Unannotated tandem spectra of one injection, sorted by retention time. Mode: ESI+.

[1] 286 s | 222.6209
mz = [149.0231,155.9187,173.9290,177.0512,181.9552,190.9527,195.1211,198.0995,199.9295,199.9964,202.9519,206.0310,211.9445,214.1134,215.1053];
height = [60.3,96.2,71.8,100.0,65.6,61.8,77.9,64.1,71.8,55.0,36.6,56.5,31.3,74.0,9.9];

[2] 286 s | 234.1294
mz = [104.9367,140.1443,159.8152,170.9649,181.0345,188.9717,194.9500,194.9672,204.0091,212.9486,214.2566,216.1234,216.9404,216.9898,222.0110,223.1212,230.1474,230.9300,231.7699,232.1318];
height = [41.1,43.9,18.3,48.9,48.3,57.2,49.4,67.2,32.2,85.5,50.0,56.1,45.0,42.2,55.6,62.2,36.1,59.4,60.5,100.0];

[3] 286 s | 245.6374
mz = [88.0743,121.1051,124.0870,176.9489,186.0005,189.1300,194.9184,194.9600,203.8278,203.9934,212.9757,222.0132,223.0852,224.1081,225.1195,226.1266,227.0970,240.0195];
height = [46.0,23.3,52.4,29.1,44.5,58.2,51.9,38.6,21.7,8.5,34.4,40.2,28.0,69.9,20.6,18.0,50.8,100.0];

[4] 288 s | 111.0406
mz = [74.9745,88.0219,108.9577];
height = [20.8,100.0,65.4];

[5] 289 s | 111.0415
mz = [79.0190,81.9419,87.0086,88.0237,92.9869,97.0320,100.0335];
height = [43.3,9.7,59.4,100.0,46.1,45.6,70.1];

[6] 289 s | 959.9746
mz = [133.0845,187.0685,390.3493,429.1592,498.7553,568.7131,576.2739,581.3598,607.2494,659.7250,682.1675,740.5009,744.3182,766.6544,803.5868,810.4321,814.1582,839.0629,870.2109,892.2571,897.3173,905.5078,906.7629,917.0927,922.8796,942.3325,957.9968,959.9606];
height = [12.2,11.4,13.2,8.6,10.7,10.1,12.2,9.9,12.7,10.7,8.3,11.2,11.7,15.5,7.8,10.4,11.9,15.8,9.1,8.5,19.5,3.9,21.0,10.6,9.3,4.9,12.2,100.0];

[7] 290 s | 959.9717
mz = [127.0807,197.1327,271.2211,388.8866,561.7703,621.7732,638.3044,712.7032,716.3833,719.6358,737.8376,752.2399,783.1597,789.0578,795.6506,800.2419,803.9646,837.8273,851.2747,857.6238,858.1141,884.2942,891.6002,920.6512,926.4556,940.9301,957.9630,959.9619];
height = [10.3,7.7,8.6,6.4,9.6,6.8,6.3,6.1,11.9,8.4,14.0,7.7,10.2,6.0,5.9,9.7,9.6,11.2,7.4,7.9,6.8,11.5,12.7,7.6,9.7,6.3,6.9,100.0];

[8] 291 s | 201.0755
mz = [95.0861,154.1217,164.9469,164.9735,167.0819,182.9873,189.0938,191.0216,201.0748];
height = [17.1,16.5,13.8,13.2,14.2,29.1,30.7,16.9,100.0];

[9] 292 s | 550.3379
mz = [99.0819,103.0757,133.0876,156.0761,166.0864,177.1065,179.1186,192.1417,214.1096,216.0850,239.1509,260.1573,276.1474,316.8382,340.8994,387.7036,405.2242,459.2246,480.5104,503.3148,507.0045,512.3680,547.3063,547.3388,548.2756,548.3439,548.6486,550.3328];
height = [4.2,9.6,4.9,4.3,4.2,3.7,3.7,4.2,4.8,4.1,5.1,4.5,3.7,4.7,3.7,4.0,4.3,4.8,4.0,3.8,3.9,4.4,8.4,5.7,4.1,8.5,6.2,100.0];

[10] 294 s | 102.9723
mz = [84.9591,84.9748,86.0253,88.0229,94.9892,97.0284,102.9703];
height = [100.0,47.6,17.6,69.5,20.3,45.6,17.8];

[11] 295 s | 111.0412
mz = [81.5222,87.0044,88.0238,90.5259,98.5076,99.5314];
height = [23.0,7.4,32.4,31.4,5.6,100.0];

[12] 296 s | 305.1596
mz = [215.8952,222.1208,227.8885,230.9314,234.8646,243.0552,250.1530,251.1746,261.0612,268.7986,270.9206,276.9204,280.9958,282.9215,302.8909,305.1581];
height = [5.9,5.8,7.7,5.6,7.2,6.4,5.1,2.0,4.3,2.5,9.5,8.9,5.7,3.7,7.9,100.0];

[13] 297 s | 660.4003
mz = [87.0817,117.0940,184.0761,219.1375,223.9315,265.1205,265.8822,291.1505,302.8658,354.9974,359.8596,384.3104,387.8595,395.1592,397.9110,400.8393,405.8683,414.0365,448.8250,526.1534,535.2761,571.3665,592.3793,594.7649,624.3478,652.0131,657.3832,660.3909];
height = [21.1,16.9,16.0,20.4,27.2,17.7,20.0,16.6,29.7,16.9,17.7,20.0,17.3,16.0,24.5,21.4,16.9,18.9,34.4,18.4,20.4,16.6,19.8,16.0,19.6,16.6,33.0,100.0];

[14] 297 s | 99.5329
mz = [79.0223,80.0231,80.0472,80.9930,88.0240,89.0236,97.0108];
height = [88.6,100.0,11.4,57.9,94.7,32.5,72.8];

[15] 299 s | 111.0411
mz = [79.0200,92.9493,97.0255,111.0386];
height = [100.0,20.2,24.4,13.4];

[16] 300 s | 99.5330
mz = [79.0189,80.9929,88.0242,89.0170,96.9183,97.0302];
height = [37.0,11.5,100.0,12.9,3.9,42.2];

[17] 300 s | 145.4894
mz = [106.9655,115.9688,124.9739,134.9807,135.9780,142.9834];
height = [48.7,42.8,100.0,30.7,38.8,47.3];

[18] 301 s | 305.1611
mz = [175.1458,192.9975,208.2424,209.2070,211.0142,218.0633,227.0584,241.9223,243.8651,256.2303,268.2653,276.9453,281.1002,283.0945,286.2756,288.8991,302.7631,303.1328,305.1567];
height = [6.8,4.8,5.4,2.5,2.8,4.5,7.3,7.5,5.9,5.9,12.5,4.9,1.7,6.1,10.4,8.6,2.4,3.8,100.0];

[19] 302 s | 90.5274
mz = [79.0200,88.0237,88.5267,90.5244];
height = [43.8,100.0,25.3,19.1];

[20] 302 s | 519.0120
mz = [133.0854,133.1000,196.0810,250.9123,275.1689,279.1817,293.8923,297.1812,410.9746,430.8497,442.4846,455.2487,465.3496,480.4834,480.5357,496.9566,498.4890,499.9861,501.7922,505.0087,507.5027,508.0100,510.0018,516.3619,516.5040,516.8028,517.2820,517.3077];
height = [13.2,17.0,11.9,12.9,11.6,15.5,12.6,14.2,14.4,15.1,19.0,12.5,13.2,14.3,12.2,16.9,53.8,12.5,13.1,12.9,100.0,21.3,15.1,12.1,13.9,12.5,21.4,14.3];

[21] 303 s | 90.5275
mz = [79.0150,82.5373,87.9649,88.0246,90.5246];
height = [36.9,25.4,20.7,100.0,20.9];

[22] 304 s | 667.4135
mz = [87.0606,103.0775,104.0776,117.1076,131.1063,147.1002,161.1121,317.1567,343.1882,425.1095,435.3199,476.8135,494.2264,509.2925,525.0985,527.1296,579.0098,584.3311,606.3853,619.0412,621.2758,641.9727,649.3400,664.4056,664.7030,664.9310,665.4401,667.4052];
height = [3.4,4.5,3.8,3.8,3.5,4.4,5.0,3.8,4.0,6.0,4.0,4.2,4.2,3.6,5.9,5.2,3.4,3.7,3.9,5.0,3.6,3.5,3.5,5.3,5.9,7.6,17.9,100.0];

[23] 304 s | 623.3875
mz = [117.0913,133.0866,147.1032,161.1137,191.1310,210.1195,224.1324,294.3634,298.8376,359.9075,389.2249,389.8416,394.9671,403.8331,407.8794,446.8727,463.8239,468.3997,475.9953,489.8272,506.2992,509.7770,516.7907,620.3717,620.8846,621.3518,621.4229,623.3819];
height = [3.7,3.0,5.1,2.8,3.8,4.1,2.9,4.2,4.0,3.3,2.9,2.9,2.9,3.2,2.8,4.6,3.8,2.9,2.8,2.8,3.2,2.8,3.1,3.5,5.3,3.6,10.6,100.0];

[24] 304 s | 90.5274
mz = [79.0192,88.0223,89.0213];
height = [100.0,70.0,19.1];

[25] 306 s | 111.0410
mz = [79.0179,97.0292,107.8571];
height = [92.2,100.0,69.5];

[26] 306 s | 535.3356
mz = [89.0605,117.0886,202.1121,215.1516,221.1382,231.1387,235.1540,245.9127,263.9189,272.0702,283.8519,294.3017,342.7423,352.8608,399.8547,410.0833,420.3292,422.3345,428.8436,437.0100,451.7556,509.5848,532.3152,532.3455,532.8263,533.3128,533.3593,535.3287];
height = [13.4,10.3,9.7,8.2,11.0,8.8,7.5,11.9,10.2,7.4,7.8,8.1,12.5,12.4,8.2,7.8,8.6,9.2,7.6,8.7,8.1,7.8,12.2,8.4,14.0,8.5,16.6,100.0];

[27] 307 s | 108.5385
mz = [88.0247,97.0299,98.0813];
height = [100.0,38.6,9.1];

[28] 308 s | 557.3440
mz = [82.0281,103.0748,235.1523,263.9206,279.1705,303.8699,324.9729,331.8882,333.1790,362.1838,396.8468,405.1708,413.1319,416.7857,419.8314,445.7498,476.3007,477.9820,491.2817,492.9385,531.1104,541.9387,548.8429,554.3395,554.3969,554.8641,555.3480,555.8432];
height = [55.0,84.1,47.7,84.1,42.4,69.5,66.2,51.0,47.0,43.7,43.1,100.0,53.0,86.1,49.0,48.3,43.1,44.4,78.8,45.0,46.4,50.3,60.3,86.8,64.2,51.7,55.0,49.7];

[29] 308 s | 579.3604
mz = [103.0782,171.0964,191.1039,216.1314,241.9463,313.8087,315.8495,350.1747,350.8805,359.8834,380.8611,381.8861,385.0289,388.2657,428.8372,438.8154,449.8046,511.0164,515.7736,520.8076,535.2539,544.7957,562.5506,563.4586,576.3276,576.8403,577.3173,577.3779];
height = [81.2,65.4,81.2,65.4,73.7,97.0,66.2,65.4,57.2,73.0,74.5,75.2,64.7,56.4,67.7,79.7,57.2,57.2,57.2,89.5,56.4,66.9,100.0,66.9,66.2,59.4,57.9,55.7];

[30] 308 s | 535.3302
mz = [87.0795,117.0953,136.0767,148.9943,205.0444,235.9025,271.9196,284.0309,345.2206,360.4108,381.8126,384.3148,390.8467,410.4111,417.2609,444.2791,473.7947,476.3009,490.7986,494.3040,495.2671,506.8268,517.2029,524.4324,525.2386,533.2222,533.7907,535.3299];
height = [21.8,15.2,18.2,19.4,15.0,15.0,29.7,15.4,23.1,18.8,30.8,18.4,19.7,28.6,17.1,15.8,37.2,23.5,15.0,17.1,16.9,21.2,17.1,15.4,15.2,20.7,25.6,100.0];

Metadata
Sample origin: Homo sapiens
Mass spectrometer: maXis
Clinical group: healthy
Material: facial skin swab
Method: C18 reverse phase, ESI positive, maXis
Extract: ethanol-water 1:1
Title: Shiseido skin samples
MassIVE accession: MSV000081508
